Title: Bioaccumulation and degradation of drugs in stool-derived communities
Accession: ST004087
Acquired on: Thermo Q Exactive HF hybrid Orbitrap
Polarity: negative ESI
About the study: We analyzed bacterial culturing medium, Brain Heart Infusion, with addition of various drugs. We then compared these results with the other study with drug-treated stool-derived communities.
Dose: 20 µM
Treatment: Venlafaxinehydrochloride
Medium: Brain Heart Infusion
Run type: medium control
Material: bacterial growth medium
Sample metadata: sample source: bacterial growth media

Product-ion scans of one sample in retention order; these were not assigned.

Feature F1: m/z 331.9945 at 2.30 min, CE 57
Ion m/z, abundance
164.071, 1.000
147.044, 0.494
248.032, 0.184
164.212, 0.098

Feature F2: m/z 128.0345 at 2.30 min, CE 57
Ion m/z, abundance
128.035, 1.000
111.433, 0.038

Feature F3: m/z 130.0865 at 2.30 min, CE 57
Ion m/z, abundance
130.087, 1.000
88.039, 0.021

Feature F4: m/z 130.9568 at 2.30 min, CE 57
Ion m/z, abundance
84.017, 1.000
70.461, 0.905
61.909, 0.899
126.623, 0.896
61.135, 0.880
74.482, 0.828

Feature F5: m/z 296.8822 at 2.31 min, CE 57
Ion m/z, abundance
128.959, 1.000
115.955, 0.036
127.917, 0.033
272.970, 0.032

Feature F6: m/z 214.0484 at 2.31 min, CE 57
Ion m/z, abundance
130.087, 1.000
184.072, 0.099
125.035, 0.043
113.035, 0.042

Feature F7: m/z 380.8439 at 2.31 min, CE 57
Ion m/z, abundance
128.959, 1.000
88.989, 0.092
117.027, 0.088
210.006, 0.083

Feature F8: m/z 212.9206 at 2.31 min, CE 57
Ion m/z, abundance
128.959, 1.000
90.929, 0.138
205.636, 0.123
60.635, 0.111
54.112, 0.110
53.182, 0.104
50.636, 0.094
51.380, 0.092

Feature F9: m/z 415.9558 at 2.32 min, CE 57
Ion m/z, abundance
164.071, 1.000
170.336, 0.823
173.707, 0.777
153.010, 0.734
143.011, 0.700
89.208, 0.674

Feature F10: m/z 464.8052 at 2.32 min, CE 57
Ion m/z, abundance
128.959, 1.000
147.468, 0.289
98.501, 0.285

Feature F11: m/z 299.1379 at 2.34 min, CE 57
Ion m/z, abundance
130.087, 1.000
128.959, 0.333
209.192, 0.162
203.251, 0.152
282.853, 0.138
104.940, 0.118

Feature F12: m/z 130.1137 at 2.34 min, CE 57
Ion m/z, abundance
130.115, 1.000
82.065, 0.980
69.989, 0.912

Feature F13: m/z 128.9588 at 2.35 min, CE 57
Ion m/z, abundance
86.837, 1.000
79.370, 0.935
75.856, 0.822
68.337, 0.766
104.944, 0.743
56.514, 0.694

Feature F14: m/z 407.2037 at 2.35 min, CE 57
Ion m/z, abundance
227.140, 1.000
279.082, 0.100
112.037, 0.097
76.982, 0.093
392.796, 0.093
115.950, 0.090
104.001, 0.084

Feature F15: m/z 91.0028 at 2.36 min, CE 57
Ion m/z, abundance
86.763, 1.000
60.447, 0.927
63.999, 0.909
57.933, 0.891
70.811, 0.879

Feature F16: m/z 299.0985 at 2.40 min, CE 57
Ion m/z, abundance
119.034, 1.000
71.013, 0.047
189.028, 0.041
73.028, 0.038

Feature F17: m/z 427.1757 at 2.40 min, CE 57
Ion m/z, abundance
247.112, 1.000
207.016, 0.546
106.004, 0.510
288.172, 0.491

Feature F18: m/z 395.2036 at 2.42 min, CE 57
Ion m/z, abundance
215.140, 1.000
302.565, 0.220
206.746, 0.187
171.150, 0.167
104.394, 0.137
108.587, 0.129
56.537, 0.129
57.280, 0.129
294.139, 0.127
77.237, 0.126
57.126, 0.126
56.551, 0.116

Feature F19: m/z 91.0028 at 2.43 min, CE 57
Ion m/z, abundance
52.683, 1.000
59.953, 0.968

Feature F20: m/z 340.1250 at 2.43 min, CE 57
Ion m/z, abundance
160.060, 1.000
74.024, 0.408
75.813, 0.215
68.751, 0.212
214.519, 0.200
163.573, 0.197
69.685, 0.183
65.489, 0.177
74.086, 0.171

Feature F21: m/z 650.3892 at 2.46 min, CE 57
Ion m/z, abundance
650.390, 1.000
180.114, 0.262
188.936, 0.132
347.213, 0.122
93.972, 0.116

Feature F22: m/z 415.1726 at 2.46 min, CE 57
Ion m/z, abundance
235.109, 1.000
87.055, 0.274
198.351, 0.227
51.807, 0.202

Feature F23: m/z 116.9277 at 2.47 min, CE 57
Ion m/z, abundance
116.928, 1.000
99.925, 0.662
73.029, 0.102
54.085, 0.017

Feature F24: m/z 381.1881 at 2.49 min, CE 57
Ion m/z, abundance
201.124, 1.000
157.134, 0.148
68.555, 0.111
167.355, 0.105
320.979, 0.103
98.253, 0.103
186.715, 0.098
52.256, 0.095

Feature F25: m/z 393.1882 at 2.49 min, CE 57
Ion m/z, abundance
210.338, 1.000
154.731, 0.959
99.334, 0.935
81.183, 0.934
81.748, 0.921
183.457, 0.901
139.013, 0.877
66.880, 0.874
142.110, 0.838
79.555, 0.804

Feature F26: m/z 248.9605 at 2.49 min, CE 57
Ion m/z, abundance
112.985, 1.000

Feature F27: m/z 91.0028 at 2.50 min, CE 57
Ion m/z, abundance
51.704, 1.000
69.166, 0.898
53.056, 0.804
51.247, 0.771

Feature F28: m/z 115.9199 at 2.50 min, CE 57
Ion m/z, abundance
115.920, 1.000
99.925, 0.739

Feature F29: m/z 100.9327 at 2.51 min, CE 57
Ion m/z, abundance
100.933, 1.000
59.058, 0.166
83.904, 0.157
57.987, 0.149
79.998, 0.147

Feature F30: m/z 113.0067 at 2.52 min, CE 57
Ion m/z, abundance
68.995, 1.000
84.990, 0.708
